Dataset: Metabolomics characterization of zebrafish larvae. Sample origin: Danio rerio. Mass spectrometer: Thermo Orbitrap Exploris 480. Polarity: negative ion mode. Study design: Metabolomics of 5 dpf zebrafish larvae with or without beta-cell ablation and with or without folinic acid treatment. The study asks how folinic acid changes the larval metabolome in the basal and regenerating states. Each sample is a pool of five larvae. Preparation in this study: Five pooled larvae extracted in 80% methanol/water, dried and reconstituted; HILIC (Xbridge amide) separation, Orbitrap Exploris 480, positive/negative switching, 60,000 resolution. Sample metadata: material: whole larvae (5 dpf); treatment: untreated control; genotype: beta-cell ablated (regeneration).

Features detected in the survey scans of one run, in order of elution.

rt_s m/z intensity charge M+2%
152 362.172 4.1e5 1 -
152 294.138 4.0e5 - -
152 292.123 3.3e5 1 -
152 820.513 3.1e5 - -
152 772.633 3.0e5 - -
152 356.074 2.9e5 - -
152 364.180 2.0e5 - -
152 408.177 1.6e5 - -
152 97.948 1.5e5 - -
152 221.039 1.2e5 - -
152 322.978 1.0e5 - -
152 253.026 1.0e5 - -
152 329.176 9.0e4 - -
152 770.627 8.7e4 - -
152 790.502 8.5e4 - -
152 98.059 7.2e4 - -
152 400.921 6.8e4 - -
152 151.046 6.8e4 - -
152 89.612 6.7e4 - -
152 95.057 6.0e4 - -
152 185.155 5.3e4 - -
153 262.075 3.7e5 - -
153 267.081 2.3e5 - -
153 134.865 8.4e4 - -
153 510.068 7.8e4 - -
153 202.091 6.2e4 - -
154 120.057 2.2e5 - -
154 132.868 1.1e5 - -
154 206.049 5.6e5 1 7
154 269.082 1.8e5 - -
154 273.008 9.0e4 - -
154 258.992 7.7e4 - -
154 163.076 5.8e4 - -
155 309.171 4.5e5 1 -
155 398.076 3.8e5 1 -
155 123.902 2.7e5 - -
155 397.187 2.6e5 1 -
155 304.117 1.4e5 2 -
155 246.114 1.1e5 - -
155 161.489 1.1e5 - -
155 225.796 1.0e5 - -
155 202.066 5.9e4 - -
156 869.517 3.7e5 1 -
156 89.024 2.5e5 - -
156 209.046 2.0e5 - -
156 809.516 1.9e5 - -
156 223.798 1.9e5 - -
156 238.075 1.9e5 - -
156 185.118 1.6e5 - -
156 221.800 1.5e5 - -
156 821.516 1.5e5 1 -
156 98.171 1.0e5 - -
156 337.035 1.0e5 - -
156 236.105 8.2e4 - -
156 214.833 8.0e4 - -
156 396.061 7.7e4 - -
156 446.200 6.3e4 - -
156 230.140 5.9e4 - -
156 92.726 5.8e4 - -
156 237.090 5.6e4 - -
156 831.502 5.5e4 - -
156 241.964 5.4e4 - -
157 115.076 1.5e5 - -
157 239.966 1.0e5 - -
157 212.835 7.9e4 - -
157 85.004 6.0e5 - -
157 375.039 4.6e5 1 -
157 257.176 4.5e5 - -
157 239.060 3.4e5 - -
157 213.113 3.0e5 1 -
157 446.096 3.0e5 1 -
157 227.129 2.9e5 1 -
157 202.546 2.7e5 2 -
157 159.030 2.2e5 - -
157 201.150 2.0e5 - -
157 222.023 1.6e5 - -
157 454.102 1.4e5 - -
157 895.533 1.2e5 1 -
157 164.047 1.2e5 - -
157 181.062 1.2e5 - -
157 312.987 1.1e5 - -
157 313.078 1.1e5 - -
157 218.013 1.1e5 - -
157 545.278 1.0e5 - -
157 303.018 9.9e4 - -
157 359.171 9.6e4 - -
157 71.014 9.3e4 - -
157 172.991 9.2e4 - -
157 188.065 8.5e4 - -
157 406.100 8.3e4 - -
157 273.065 7.2e4 - -
157 815.674 6.6e4 - -
157 867.540 6.5e4 - -
157 447.260 5.4e4 - -
158 116.929 5.2e5 - -
158 89.024 4.0e5 - -
158 117.019 3.7e5 - -
158 161.009 2.3e5 - -
158 125.900 1.1e5 - -
158 785.645 1.1e5 - -
158 122.976 9.2e4 - -
158 257.140 8.7e4 - -
158 190.007 8.3e4 - -
158 338.164 8.3e4 - -
158 561.156 7.2e4 - -
158 144.923 5.6e4 - -
159 178.815 2.1e5 - -
159 385.065 1.9e5 - -
159 98.172 1.8e5 - -
159 114.936 1.8e5 - -
159 350.164 1.0e5 - -
159 267.748 9.5e4 - -
159 98.283 8.3e4 - -
159 175.025 5.9e4 - -
159 398.291 5.7e4 - -
159 95.025 2.1e5 - -
159 206.034 1.4e5 - -
159 176.817 1.3e5 - -
159 180.813 1.0e5 - -
159 217.059 6.9e4 - -
159 269.746 6.8e4 - -
159 245.139 6.0e4 - -
160 145.087 8.7e4 - -
160 225.113 7.0e4 - -
160 358.133 6.8e4 - -
160 214.060 5.8e4 - -
161 391.285 2.2e5 1 -
161 375.112 2.0e5 - -
161 200.002 1.9e5 - -
161 231.992 1.4e5 - -
161 535.197 9.4e4 1 -
161 289.002 7.3e4 - -
161 121.016 6.0e4 - -
161 427.176 5.7e4 - -
161 303.681 4.0e5 - -
161 220.767 3.8e5 - -
161 301.683 3.7e5 - -
161 170.057 3.5e5 - -
161 222.017 3.5e5 - -
161 787.652 3.1e5 - -
161 249.983 3.0e5 - -
161 251.981 2.9e5 - -
161 126.031 2.8e5 - -
161 859.532 2.8e5 1 -
161 454.329 2.5e5 1 -
161 747.520 2.4e5 1 -
161 226.761 2.1e5 - -
161 179.844 2.1e5 - -
161 315.182 2.0e5 1 -
161 305.679 2.0e5 - -
161 225.017 1.9e5 - -
161 333.192 1.6e5 - -
161 196.998 1.6e5 - -
161 181.842 1.6e5 - -
161 348.148 1.6e5 - -
161 290.143 1.4e5 - -
161 393.007 1.4e5 - -
161 229.108 1.3e5 - -
161 280.123 1.3e5 - -
161 296.962 1.3e5 - -
161 427.097 1.2e5 - -
161 225.008 1.2e5 - -
161 258.938 1.1e5 - -
161 429.095 1.1e5 - -
161 176.850 1.1e5 - -
161 260.936 1.1e5 - -
161 252.091 1.0e5 - -
161 871.531 1.0e5 1 -
161 230.960 9.9e4 - -
161 239.033 9.1e4 - -
161 431.228 8.8e4 - -
161 232.958 8.4e4 - -
161 315.694 7.7e4 - -
161 187.061 7.5e4 - -
161 309.700 6.8e4 - -
161 202.091 6.6e4 - -
161 287.198 6.5e4 - -
161 208.031 5.9e4 - -
161 140.047 5.6e4 - -
161 386.201 5.6e4 - -
161 345.155 5.5e4 - -
161 336.128 5.4e4 - -
162 243.160 6.0e5 1 -
162 326.270 4.8e5 1 -
162 171.848 3.5e5 - -
162 401.161 3.0e5 1 -
162 336.149 2.8e5 1 -
162 159.103 2.4e5 - -
162 167.028 2.3e5 - -
162 507.202 2.2e5 1 -
162 786.649 2.2e5 - -
162 313.696 2.0e5 - -
162 278.107 1.8e5 - -
162 311.698 1.7e5 - -
162 519.260 1.4e5 1 -
162 298.959 1.4e5 - -
162 299.186 9.5e4 - -
162 384.185 8.3e4 - -
162 773.534 8.0e4 - -
162 325.083 7.8e4 - -
